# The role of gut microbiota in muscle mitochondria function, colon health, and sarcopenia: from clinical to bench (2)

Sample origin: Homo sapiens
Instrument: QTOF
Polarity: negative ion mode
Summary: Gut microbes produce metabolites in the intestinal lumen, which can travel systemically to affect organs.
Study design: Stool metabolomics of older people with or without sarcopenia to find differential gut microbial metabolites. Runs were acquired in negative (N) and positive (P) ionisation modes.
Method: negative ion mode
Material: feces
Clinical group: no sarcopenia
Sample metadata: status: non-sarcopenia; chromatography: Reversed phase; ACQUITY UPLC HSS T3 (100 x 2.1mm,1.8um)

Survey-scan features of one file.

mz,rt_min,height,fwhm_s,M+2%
299.881,4.61,4.1e2,2,-
479.213,4.61,3.9e2,4,-
353.088,4.61,3.5e2,2,-
429.119,4.61,3.4e2,2,-
345.191,4.61,3.2e2,6,-
259.121,4.61,2.9e2,4,-
217.048,4.61,1.2e3,5,-
419.148,4.61,6.8e2,6,-
303.172,4.61,5.0e2,6,-
277.920,4.61,4.4e2,4,-
406.159,4.61,3.6e2,5,-
285.113,4.61,3.3e2,3,-
482.022,4.62,7.9e2,5,-
481.206,4.62,3.2e2,2,-
308.135,4.63,8.6e2,3,-
370.003,4.63,6.8e2,3,-
267.121,4.63,6.1e2,4,-
372.001,4.63,5.4e2,3,-
365.206,4.63,4.4e2,7,-
500.237,4.63,3.7e2,4,-
320.169,4.63,3.3e2,4,-
334.027,4.64,9.2e2,3,-
215.129,4.64,6.4e2,5,-
530.249,4.64,5.1e2,6,-
381.201,4.64,4.2e2,4,-
183.139,4.64,4.1e2,3,-
336.024,4.64,3.8e2,2,-
345.227,4.65,1.2e3,5,-
422.136,4.66,8.6e2,4,-
360.170,4.66,5.8e2,3,-
403.192,4.66,4.8e2,12,-
573.270,4.66,6.2e2,3,-
130.066,4.66,5.9e2,2,-
222.952,4.66,5.1e2,4,-
388.169,4.66,3.0e2,7,-
241.107,4.67,7.9e2,4,-
367.185,4.67,6.0e2,4,-
158.847,4.67,3.0e2,7,-
375.201,4.68,8.8e2,4,-
329.159,4.68,4.4e2,5,-
401.180,4.68,3.5e2,4,-
285.132,4.68,3.2e2,2,-
981.015,4.68,2.5e2,5,-
253.108,4.69,4.5e2,2,-
192.958,4.69,4.1e2,3,-
452.119,4.69,4.0e2,2,-
292.154,4.69,3.9e2,2,-
287.149,4.70,9.3e2,5,-
357.191,4.70,6.9e2,9,-
431.145,4.70,4.7e2,7,-
694.275,4.71,9.2e2,6,-
428.202,4.71,6.1e2,7,-
651.291,4.71,5.4e2,10,-
404.190,4.71,2.4e2,2,-
406.207,4.72,8.8e2,6,-
259.155,4.72,7.4e2,4,-
693.258,4.72,6.3e2,4,-
239.129,4.72,5.5e2,5,-
736.240,4.72,4.4e2,4,-
659.328,4.72,4.0e2,6,-
615.314,4.73,8.3e2,6,-
654.311,4.73,7.8e2,5,-
707.321,4.73,3.9e2,3,-
225.114,4.73,3.7e2,2,-
689.284,4.73,3.4e2,3,-
695.278,4.73,3.4e2,5,-
257.130,4.74,1.1e3,3,-
380.146,4.74,9.3e2,3,-
713.281,4.74,7.0e2,8,-
627.337,4.74,5.0e2,7,-
343.175,4.74,4.2e2,9,-
333.145,4.75,5.9e2,6,-
408.223,4.75,4.9e2,16,-
729.249,4.75,2.7e2,3,-
484.207,4.76,6.2e2,4,-
387.237,4.76,3.5e2,18,-
652.294,4.76,3.2e2,3,-
565.215,4.76,2.6e2,2,-
335.961,4.76,4.2e2,4,-
337.958,4.76,3.8e2,2,-
721.310,4.77,4.7e2,5,-
411.236,4.77,3.0e2,8,-
597.272,4.78,3.4e2,2,-
213.112,4.78,3.3e2,14,-
493.243,4.79,6.4e2,3,-
983.990,4.79,3.0e2,9,-
482.005,4.80,5.0e2,2,-
404.143,4.80,4.7e2,2,-
480.006,4.80,4.6e2,3,-
502.218,4.80,4.4e2,7,-
352.066,4.80,3.2e2,3,-
433.157,4.81,6.5e2,3,-
307.166,4.81,5.1e2,6,-
150.092,4.81,4.9e2,2,-
641.351,4.81,4.4e2,2,-
134.098,4.81,4.1e2,3,-
331.176,4.81,3.7e2,2,-
409.223,4.81,3.5e2,9,-
275.176,4.81,3.1e2,4,-
359.155,4.81,7.9e2,3,-
